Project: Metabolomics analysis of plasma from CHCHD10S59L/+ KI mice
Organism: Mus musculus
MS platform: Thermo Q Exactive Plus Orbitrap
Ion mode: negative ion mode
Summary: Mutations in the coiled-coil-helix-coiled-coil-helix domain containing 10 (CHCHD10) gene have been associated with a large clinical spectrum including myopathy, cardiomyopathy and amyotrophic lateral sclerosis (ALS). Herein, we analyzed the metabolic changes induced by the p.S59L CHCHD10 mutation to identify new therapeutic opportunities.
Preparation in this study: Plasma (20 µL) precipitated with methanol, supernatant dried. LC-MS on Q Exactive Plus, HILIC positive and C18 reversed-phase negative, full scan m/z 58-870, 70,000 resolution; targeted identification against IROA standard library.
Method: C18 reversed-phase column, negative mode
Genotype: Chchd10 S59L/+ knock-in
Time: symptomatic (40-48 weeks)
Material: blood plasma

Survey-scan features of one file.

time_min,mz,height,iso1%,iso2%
12.18,600.324,7.5e4,-,-
12.18,241.181,2.7e5,21,-
12.18,451.230,1.9e5,23,-
12.18,458.862,1.4e5,-,-
12.18,519.217,9.3e4,-,-
12.18,298.239,8.0e4,-,-
12.18,385.260,6.8e4,-,-
12.18,131.946,6.5e4,-,-
12.19,100.932,2.7e5,-,-
12.19,379.211,2.5e5,-,-
12.19,325.239,2.0e5,28,-
12.19,331.250,9.9e4,-,-
12.19,534.862,5.4e4,-,-
12.19,390.875,1.2e5,-,-
12.19,413.266,7.0e4,-,-
12.20,155.107,8.4e4,-,-
12.20,423.199,5.6e4,-,-
12.20,201.113,2.0e5,-,-
12.20,437.253,1.0e5,-,-
12.20,270.208,7.4e4,-,-
12.20,391.172,5.7e4,-,-
12.21,447.198,9.4e4,-,-
12.21,315.218,6.0e4,-,-
12.22,325.200,2.2e5,22,-
12.22,299.149,1.1e5,-,-
12.22,323.184,1.0e5,-,-
12.22,393.187,1.0e5,-,-
12.22,284.878,5.3e4,-,-
12.23,455.103,6.3e4,-,-
12.23,115.906,8.4e4,-,-
12.23,273.208,6.1e4,-,-
12.23,115.886,5.8e4,-,-
12.24,792.861,6.5e4,-,-
12.24,112.952,6.1e4,-,-
12.25,313.203,1.4e5,-,-
12.25,449.328,6.6e4,-,-
12.25,629.355,5.4e4,-,-
12.27,516.898,6.3e4,-,-
12.27,299.223,5.3e4,-,-
12.28,324.180,7.2e4,-,-
12.29,256.192,2.7e5,17,-
12.29,373.260,5.9e4,-,-
12.29,357.922,5.6e4,-,-
12.29,172.940,5.4e4,-,-
12.29,297.169,7.7e4,-,-
12.29,193.090,7.3e4,-,-
12.30,321.210,1.0e5,-,-
12.30,347.200,6.3e4,-,-
12.30,267.144,5.9e4,-,-
12.31,249.032,1.7e5,-,-
12.31,560.887,5.5e4,-,-
12.31,341.234,1.2e5,-,-
12.31,105.018,5.9e4,-,-
12.32,329.197,1.4e5,-,-
12.32,343.995,5.8e4,-,-
12.32,854.832,5.3e4,-,-
12.32,343.249,1.1e5,-,-
12.32,447.313,9.8e4,-,-
12.32,293.213,7.2e4,-,-
12.33,447.198,7.1e4,-,-
12.33,370.260,6.1e4,-,-
12.33,379.211,2.3e5,26,-
12.33,115.907,1.3e5,-,-
12.33,461.214,1.1e5,-,-
12.33,492.899,6.5e4,-,-
12.33,148.918,8.0e4,-,-
12.33,780.827,6.6e4,-,-
12.33,352.854,6.4e4,-,-
12.34,369.227,1.1e5,-,-
12.34,112.953,6.0e4,-,-
12.35,398.292,6.8e4,-,-
12.35,326.270,8.1e4,-,-
12.36,215.165,2.1e5,-,-
12.36,115.887,6.6e4,-,-
12.36,519.217,8.8e4,-,-
12.36,140.985,6.8e4,-,-
12.36,378.276,5.4e4,-,-
12.37,513.137,2.5e5,-,-
12.37,451.230,2.5e5,22,-
12.37,332.922,7.3e4,-,-
12.37,104.927,5.7e4,-,-
12.37,425.910,5.7e4,-,-
12.37,256.200,5.8e4,-,-
12.37,429.286,1.1e5,-,-
12.37,323.184,7.1e4,-,-
12.37,341.109,5.5e4,-,-
12.37,187.022,5.4e4,-,-
12.37,360.975,5.3e4,-,-
12.38,313.239,2.1e5,-,-
12.38,299.223,5.9e4,-,-
12.39,640.840,5.7e4,-,-
12.39,477.425,7.8e4,49,-
12.40,378.165,2.7e5,-,-
12.40,311.180,2.3e5,-,-
12.40,337.200,1.6e5,-,-
12.40,443.164,1.6e5,-,-
12.40,439.133,1.4e5,-,-
12.40,437.147,1.0e5,-,-
12.40,357.265,8.1e4,-,-
12.40,643.095,7.3e4,-,-
12.40,449.156,6.1e4,-,-
12.40,381.169,1.9e5,-,-
12.40,369.160,1.1e5,-,-
12.40,511.152,9.2e4,-,-
12.40,305.213,7.2e4,-,-
12.40,575.108,7.1e4,-,-
12.40,364.939,7.1e4,-,-
12.40,270.208,6.6e4,-,-
12.41,114.989,2.0e5,-,-
12.41,507.120,1.3e5,-,-
12.41,581.125,1.3e5,-,-
12.41,355.213,7.9e4,-,-
12.41,366.144,5.6e4,-,-
12.41,379.168,6.0e4,-,-
12.41,263.052,5.9e4,-,-
12.41,257.176,5.5e4,-,-
12.41,455.103,5.7e4,-,-
12.42,359.161,7.1e4,-,-
12.42,302.900,6.0e4,-,-
12.42,391.211,5.4e4,-,-
12.42,610.379,5.3e4,-,-
12.43,323.223,1.9e5,-,-
12.43,405.188,9.3e4,-,-
12.43,387.276,6.8e4,-,-
12.43,649.112,6.4e4,-,-
12.43,146.923,1.7e5,-,-
12.44,267.197,2.0e5,-,-
12.44,115.932,1.6e5,-,-
12.44,598.855,7.7e4,-,-
12.44,359.148,1.3e5,-,-
12.44,446.153,9.2e4,-,-
12.44,291.173,8.6e4,-,-
12.44,555.216,8.4e4,-,-
12.44,384.245,6.1e4,-,-
12.45,112.997,1.3e5,-,-
12.45,115.886,6.6e4,-,-
12.45,112.953,5.4e4,-,-
12.45,360.975,5.3e4,-,-
12.46,514.140,6.4e4,-,-
12.46,296.951,6.7e4,-,-
12.47,225.149,9.6e4,-,-
12.47,405.289,5.8e4,-,-
12.48,309.102,1.8e5,19,-
12.48,551.294,1.1e5,25,-
12.48,208.101,5.4e4,-,-
12.48,540.819,5.3e4,-,-
12.49,483.306,2.2e5,22,-
12.49,283.192,1.1e5,-,-
12.49,369.228,1.5e5,-,-
12.49,312.255,5.3e4,-,-
12.50,529.201,1.4e5,-,-
12.50,475.191,8.1e4,-,-
12.50,523.184,5.7e4,-,-
12.50,392.870,5.6e4,-,-
12.50,223.110,1.6e5,-,-
12.50,455.197,6.7e4,-,-
12.50,597.189,5.7e4,-,-
12.51,687.277,7.8e4,-,-
12.51,115.075,9.1e4,-,-
12.51,386.863,5.5e4,-,-
12.51,367.907,5.4e4,-,-
12.52,118.965,5.8e4,-,-
12.52,292.164,5.4e4,-,-
12.52,241.145,1.4e5,-,-
12.53,134.046,6.6e4,-,-
12.53,854.831,5.6e4,-,-
12.53,443.302,2.1e5,29,-
12.53,400.910,6.7e4,-,-
12.54,243.160,2.2e5,16,-
12.54,115.907,1.4e5,-,-
12.54,287.223,1.2e5,-,-
12.55,407.203,2.0e5,20,-
12.55,255.197,1.8e5,-,-
12.55,281.213,1.7e5,-,-
12.55,199.170,1.3e5,-,-
12.55,340.219,7.2e4,-,-
12.55,323.185,5.4e4,-,-
12.55,115.886,7.8e4,-,-
12.55,169.123,6.8e4,-,-
12.55,112.953,5.3e4,-,-
12.56,346.145,8.8e4,-,-
12.56,387.239,6.1e4,-,-
12.57,96.959,7.0e4,-,-
12.57,215.009,1.5e5,-,-
12.57,365.195,7.4e4,-,-
12.57,465.284,6.5e4,-,-
12.57,364.939,5.7e4,-,-
12.58,407.242,2.0e5,-,-
12.58,475.229,8.4e4,-,-
12.58,329.270,5.9e4,-,-
12.59,100.925,2.7e5,-,-
12.59,662.825,6.5e4,-,-
12.59,408.245,6.7e4,-,-
12.59,200.880,5.9e4,-,-
12.60,363.216,7.6e4,-,-
12.60,455.103,5.9e4,-,-
12.60,833.611,5.8e4,-,-
12.61,355.250,1.9e5,-,-
12.61,373.224,1.7e5,-,-
12.61,314.924,8.6e4,-,-
12.61,395.206,7.1e4,-,-
12.61,412.307,1.0e5,-,-
12.61,387.276,8.0e4,-,-
12.61,640.841,5.5e4,-,-
12.61,560.887,5.3e4,-,-
12.61,115.906,1.9e5,-,-
12.61,112.972,1.6e5,-,-
12.61,532.867,1.3e5,-,-
12.61,115.952,7.1e4,-,-
12.61,116.914,6.1e4,-,-
12.61,257.919,5.3e4,-,-
12.62,356.253,5.5e4,-,-
12.62,337.200,1.2e5,-,-
12.62,341.234,1.1e5,-,-
12.62,534.862,6.3e4,-,-
12.62,405.188,6.1e4,-,-
12.62,138.019,5.5e4,-,-
12.63,279.127,2.6e5,16,-
12.63,295.123,6.3e4,-,-
12.63,468.897,5.8e4,-,-
12.63,295.955,5.5e4,-,-
12.64,100.932,1.6e5,-,-
12.64,372.071,9.9e4,-,-
12.64,357.265,8.1e4,-,-
12.64,492.899,7.2e4,-,-
12.64,831.597,5.3e4,-,-
12.65,351.216,6.1e4,-,-
12.65,440.059,5.7e4,-,-
12.65,145.086,5.3e4,-,-
12.65,315.197,6.6e4,-,-
12.65,792.861,5.6e4,-,-
12.65,296.618,6.0e4,-,-
12.66,238.092,1.0e5,-,-
12.66,330.980,6.4e4,-,-
12.66,105.018,6.3e4,-,-
12.67,311.185,2.8e5,20,-
12.67,379.172,1.1e5,-,-
12.67,270.208,6.9e4,-,-
12.67,293.213,2.3e5,24,-
12.67,339.216,1.7e5,27,-
12.67,366.054,5.7e4,-,-
12.67,361.200,5.5e4,-,-
12.68,620.293,1.2e5,-,-
12.68,118.965,5.4e4,-,-
12.68,407.203,1.2e5,-,-
12.69,383.242,8.6e4,-,-
12.69,115.887,7.5e4,-,-
12.69,566.904,6.5e4,-,-
12.69,112.953,6.2e4,-,-
12.69,305.918,6.1e4,-,-
12.69,394.976,1.2e5,-,-
12.69,374.180,6.3e4,-,-
12.69,666.060,5.9e4,-,-
12.70,267.197,9.6e4,-,-
12.70,355.261,6.2e4,-,-
12.70,115.932,1.9e5,-,-
12.71,114.989,2.1e5,-,-
12.71,600.855,7.7e4,-,-
12.72,292.987,6.6e4,-,-
12.72,387.276,5.9e4,-,-
12.73,100.932,1.8e5,-,-
12.73,112.997,1.4e5,-,-
12.73,379.211,8.6e4,-,-
12.73,416.339,6.1e4,-,-
12.73,393.894,5.4e4,-,-
12.73,260.917,2.6e5,-,-
12.73,457.180,9.2e4,-,-
12.73,241.072,5.5e4,-,-
12.74,389.193,1.7e5,-,-
12.74,320.891,1.1e5,-,-
12.74,401.255,8.4e4,-,-
12.74,666.843,5.7e4,-,-
12.75,337.200,1.5e5,-,-
12.75,353.231,8.6e4,-,-
12.75,405.187,8.1e4,-,-
12.75,319.050,6.0e4,-,-
12.77,457.318,1.0e5,-,-
12.77,323.184,9.9e4,-,-
12.77,115.886,7.4e4,-,-
12.77,297.208,6.4e4,-,-
12.78,282.147,7.3e4,-,-
12.78,112.953,5.7e4,-,-
12.78,407.203,1.0e5,-,-
12.79,339.216,1.6e5,19,-
12.79,367.907,5.8e4,-,-
12.79,441.164,1.0e5,-,-
12.79,387.115,9.9e4,-,-
12.80,373.177,2.4e5,-,-
12.80,229.181,2.2e5,-,-
12.80,311.202,1.6e5,27,-
12.80,392.870,6.1e4,-,-
12.80,118.965,5.6e4,-,-
12.81,595.290,1.2e5,-,-
12.81,375.174,9.1e4,-,-
12.81,352.854,5.7e4,-,-
12.82,146.923,1.4e5,-,-
12.82,296.951,5.9e4,-,-
12.82,619.134,5.4e4,-,-
12.82,407.242,1.8e5,-,-
12.82,369.265,7.3e4,-,-
12.82,386.863,6.7e4,-,-
12.82,198.922,6.1e4,-,-
12.82,163.977,5.4e4,-,-
12.82,295.192,7.7e4,-,-
12.82,475.230,6.5e4,-,-
12.82,329.270,5.6e4,-,-
12.83,84.989,2.6e5,-,-
12.83,471.333,1.6e5,32,-
12.84,854.831,6.8e4,-,-
12.84,209.095,5.6e4,-,-
12.84,693.138,5.4e4,-,-
12.84,182.977,5.4e4,-,-
12.85,112.953,5.6e4,-,-
12.85,115.954,5.5e4,-,-
12.86,115.886,7.8e4,-,-
12.86,447.313,6.6e4,-,-
12.86,300.903,1.6e5,-,-
12.86,351.216,6.8e4,-,-
12.87,315.254,1.4e5,-,-
12.87,232.915,1.5e5,-,-
12.87,349.131,7.5e4,-,-
12.88,264.161,1.1e5,-,-
12.88,115.907,1.6e5,-,-
12.88,115.933,1.6e5,-,-
12.88,116.915,7.2e4,-,-
12.88,383.242,5.5e4,-,-
12.88,560.887,5.3e4,-,-
12.89,314.234,1.7e5,-,-
12.89,112.973,1.1e5,-,-
12.89,277.145,8.7e4,-,-
12.90,669.066,6.6e4,-,-
12.90,329.129,1.3e5,-,-
12.90,601.079,1.1e5,-,-
12.90,397.116,1.0e5,-,-
12.90,96.968,6.1e4,-,-
12.90,335.146,5.4e4,-,-
12.90,533.091,1.2e5,-,-
12.90,465.104,1.1e5,-,-
12.90,471.121,6.2e4,-,-
12.90,607.096,5.6e4,-,-
12.91,299.096,2.5e5,14,-
12.91,557.163,1.6e5,-,-
12.91,539.108,5.6e4,-,-
12.91,460.857,5.3e4,-,-
12.91,421.219,6.5e4,-,-
12.92,338.875,8.3e4,-,-
12.92,96.959,6.9e4,-,-
12.92,356.200,6.3e4,-,-
12.92,595.062,5.6e4,-,-
12.92,328.099,9.8e4,-,-
12.93,405.268,6.2e4,-,-
12.93,316.249,9.0e4,-,-
12.93,360.975,5.4e4,-,-
12.93,362.875,5.3e4,-,-
12.93,209.094,5.3e4,-,-
12.94,405.188,5.6e4,-,-
12.94,121.028,1.6e5,-,-
12.94,115.954,6.2e4,-,-
12.95,146.923,1.3e5,-,-
12.95,337.200,1.1e5,-,-
12.95,313.165,5.9e4,-,-
12.96,454.928,6.0e4,-,-
12.96,422.192,1.9e5,-,-
12.96,269.086,1.5e5,-,-
12.96,421.258,1.3e5,-,-
12.96,625.151,1.1e5,-,-
12.96,343.286,7.8e4,-,-
12.96,281.088,7.2e4,-,-
12.96,112.953,6.3e4,-,-
12.97,429.322,9.1e4,-,-
12.97,619.134,5.9e4,-,-
12.97,569.366,5.3e4,-,-
12.97,489.245,5.7e4,-,-
12.98,416.339,6.4e4,-,-
12.98,640.840,5.7e4,-,-
12.98,129.055,5.5e4,-,-
12.98,693.138,5.5e4,-,-
12.98,295.228,1.7e5,-,-
12.98,114.989,1.9e5,-,-
12.98,100.932,1.8e5,-,-
12.98,325.239,7.1e4,-,-
12.98,118.965,6.0e4,-,-
12.99,279.164,2.4e5,-,-
12.99,303.008,5.3e4,-,-
12.99,130.965,1.2e5,-,-
12.99,407.242,1.1e5,-,-
12.99,490.179,9.2e4,-,-
12.99,115.886,8.5e4,-,-
12.99,551.146,7.8e4,-,-
12.99,209.085,5.9e4,-,-
13.00,134.865,7.7e4,-,-
13.00,369.265,5.9e4,-,-
13.00,110.975,1.4e5,-,-
13.01,529.303,7.3e4,-,-
13.01,115.933,1.6e5,-,-
13.01,112.997,1.0e5,-,-
13.02,115.952,9.7e4,-,-
13.02,594.837,9.1e4,-,-
13.02,285.208,7.5e4,-,-
13.02,321.211,7.5e4,-,-
